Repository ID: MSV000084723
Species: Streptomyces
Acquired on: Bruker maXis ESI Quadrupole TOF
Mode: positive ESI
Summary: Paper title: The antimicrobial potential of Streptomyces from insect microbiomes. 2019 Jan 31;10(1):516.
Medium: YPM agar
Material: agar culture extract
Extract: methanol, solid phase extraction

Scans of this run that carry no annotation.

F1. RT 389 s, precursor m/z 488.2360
338.1448 7
358.1733 9
458.2239 12
459.2252 8
488.2344 100

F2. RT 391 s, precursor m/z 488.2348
257.1259 12
338.1484 7
339.1518 7
358.1737 9
458.2257 17
459.2287 7
470.2243 5
488.2347 100

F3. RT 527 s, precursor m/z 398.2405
377.2613 5
398.2396 100

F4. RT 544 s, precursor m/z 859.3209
330.0930 7
356.1060 11
382.1264 9
400.1322 8
414.1492 8
424.1331 16
442.1432 19
662.2405 8
663.2452 11
691.2415 7
703.2782 19
704.2809 14
743.2740 7
859.3201 100

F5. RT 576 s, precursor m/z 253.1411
154.0668 15
155.0508 9
156.0468 39
157.0492 4
182.0615 60
183.0645 5
210.0561 100
211.0589 12
238.0501 82
239.0544 10

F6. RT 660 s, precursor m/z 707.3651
578.3177 7
608.2963 14
609.2960 5
689.3535 4
707.3640 100

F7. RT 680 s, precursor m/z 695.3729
443.2395 100
444.2438 22
445.2433 5
555.3278 6
627.3853 75
628.3890 27
629.3916 7

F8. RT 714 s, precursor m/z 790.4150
186.0215 11
443.2386 100
444.2429 36
462.1465 5
591.3652 4
609.3743 15
610.3782 11

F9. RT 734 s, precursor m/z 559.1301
207.0323 7
208.0330 4
223.0639 8
224.0648 4
225.0611 4
266.9986 6
267.9983 6
268.9976 4
281.0503 8
282.0539 4
283.0476 8
356.0710 7
357.0663 7
559.1295 100

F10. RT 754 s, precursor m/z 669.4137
219.1336 4
323.2898 5
443.2376 52
444.2416 11
445.2444 5
509.2910 4
579.3690 6
585.3226 4
637.3879 10
669.4130 100

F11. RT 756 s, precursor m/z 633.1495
207.0334 4
223.0648 7
266.9995 10
267.9995 5
268.9973 4
281.0506 7
282.0515 3
341.0177 4
342.0181 4
343.0158 3
355.0695 12
356.0702 9
357.0668 9
633.1486 100

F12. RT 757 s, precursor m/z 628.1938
207.0329 26
223.0645 36
266.9987 66
267.9988 11
268.9969 10
281.0511 46
282.0522 12
285.0092 11
341.0169 32
342.0179 12
355.0694 100
356.0703 27
357.0668 20
443.2397 10
